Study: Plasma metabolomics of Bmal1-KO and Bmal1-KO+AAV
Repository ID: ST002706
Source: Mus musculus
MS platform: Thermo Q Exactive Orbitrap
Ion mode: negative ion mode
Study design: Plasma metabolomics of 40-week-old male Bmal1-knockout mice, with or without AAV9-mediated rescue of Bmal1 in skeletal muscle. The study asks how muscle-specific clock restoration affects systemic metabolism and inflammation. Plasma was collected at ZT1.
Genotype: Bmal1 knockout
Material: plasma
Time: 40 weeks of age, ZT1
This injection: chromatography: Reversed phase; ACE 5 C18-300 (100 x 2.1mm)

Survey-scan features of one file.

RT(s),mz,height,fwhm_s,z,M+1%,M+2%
365,324.072,2.1e5,3,1,16,4
365,248.960,1.8e5,99,1,6,-
367,331.103,1.1e5,3,1,17,-
367,358.077,1.0e5,3,1,17,-
368,208.065,5.7e5,4,1,13,5
368,257.078,3.6e5,3,1,12,-
368,303.083,2.0e5,3,1,14,-
369,173.045,3.7e5,3,1,9,-
369,375.141,2.2e5,2,1,17,-
369,247.013,9.3e4,4,-,-,-
369,202.033,1.8e5,5,-,-,-
369,87.045,8.1e5,4,1,4,-
369,257.100,7.3e5,3,1,12,2
369,229.069,3.5e5,5,1,10,-
369,253.030,2.8e5,5,1,8,-
369,175.014,1.8e5,4,-,-,-
369,218.997,1.1e5,4,-,-,-
370,283.068,4.9e5,3,1,11,2
370,265.086,3.6e5,4,1,11,-
370,215.032,1.4e5,1,-,-,-
371,316.083,9.4e4,3,1,13,-
371,244.026,6.2e5,3,1,7,4
371,328.045,5.5e5,2,1,11,-
372,188.093,3.5e5,3,1,9,-
372,326.051,1.3e5,3,1,14,-
373,199.022,2.2e5,7,1,9,-
374,276.085,1.6e5,2,-,-,-
375,310.002,1.4e5,7,1,10,-
375,257.078,1.4e5,2,-,-,-
375,100.004,2.5e5,76,-,-,-
375,130.014,1.0e5,51,-,-,-
375,249.049,2.1e5,6,1,11,-
375,181.036,1.4e5,2,-,-,-
375,103.003,1.1e5,47,-,-,-
376,299.068,1.7e5,3,-,-,-
376,277.086,8.1e5,3,1,12,4
376,689.286,2.6e5,4,-,-,-
376,113.024,2.0e5,9,-,-,-
376,300.046,8.4e5,6,-,-,-
376,117.019,5.1e5,4,-,-,-
376,445.118,3.5e5,4,-,-,-
376,75.008,2.8e5,318,-,-,-
376,196.061,2.2e5,3,-,-,-
376,329.087,1.8e5,2,1,8,-
376,210.077,1.7e5,4,-,-,-
376,278.051,1.6e5,7,1,25,-
376,173.045,1.2e5,6,-,-,-
376,570.212,1.0e5,4,1,30,-
376,294.029,5.5e5,6,1,13,-
376,127.040,3.7e5,3,1,8,-
376,329.150,2.6e5,3,-,-,-
376,368.033,1.7e5,7,1,19,-
376,153.065,9.5e4,3,-,-,-
376,238.079,6.6e5,5,-,-,-
376,564.192,6.5e5,4,-,-,-
376,419.120,5.1e5,5,1,20,-
376,712.219,3.7e5,3,1,40,-
376,169.088,3.0e5,4,-,-,-
376,248.033,2.9e5,5,1,12,-
376,164.289,2.0e5,1,-,-,-
376,72.008,1.3e5,3,-,-,-
376,690.290,1.3e5,4,-,-,-
376,470.078,1.1e5,4,1,34,-
377,180.066,5.5e5,3,1,11,-
377,214.072,3.1e5,3,-,-,-
377,429.074,1.7e5,4,1,27,-
377,90.027,1.7e5,43,-,-,-
377,163.851,1.7e5,1,-,-,-
377,247.075,2.5e5,2,1,14,-
377,487.107,1.6e5,5,1,24,-
377,301.049,1.2e5,6,-,-,-
377,166.077,6.2e5,4,1,8,-
377,684.269,5.1e5,4,1,24,3
377,357.152,2.2e5,4,-,-,-
377,565.195,2.1e5,4,1,23,-
377,344.134,2.1e5,5,-,-,-
377,345.129,1.8e5,2,1,8,-
377,464.203,1.5e5,2,1,25,-
377,413.103,2.8e5,4,-,-,-
377,162.056,1.5e5,4,-,-,-
377,397.125,1.5e5,4,1,36,-
377,236.092,5.6e5,3,1,16,-
377,220.976,5.1e5,3,-,-,-
377,206.996,3.7e5,3,-,-,-
377,84.009,1.8e5,62,-,-,-
377,211.028,1.0e5,2,-,-,-
377,295.130,9.7e4,4,-,-,-
378,222.030,3.8e5,5,1,10,36
378,260.059,1.9e5,5,-,-,-
378,72.992,1.6e5,34,-,-,-
378,141.031,9.6e4,20,-,-,-
378,220.065,1.2e5,2,-,-,-
378,159.066,1.6e5,5,-,-,-
378,234.064,1.4e5,5,-,-,-
379,265.119,5.5e5,2,1,12,-
379,202.072,1.1e5,3,-,-,-
379,187.061,1.5e5,3,-,-,-
379,362.016,9.5e4,7,-,-,-
380,434.156,8.9e5,2,1,24,5
380,269.078,7.6e5,2,1,12,2
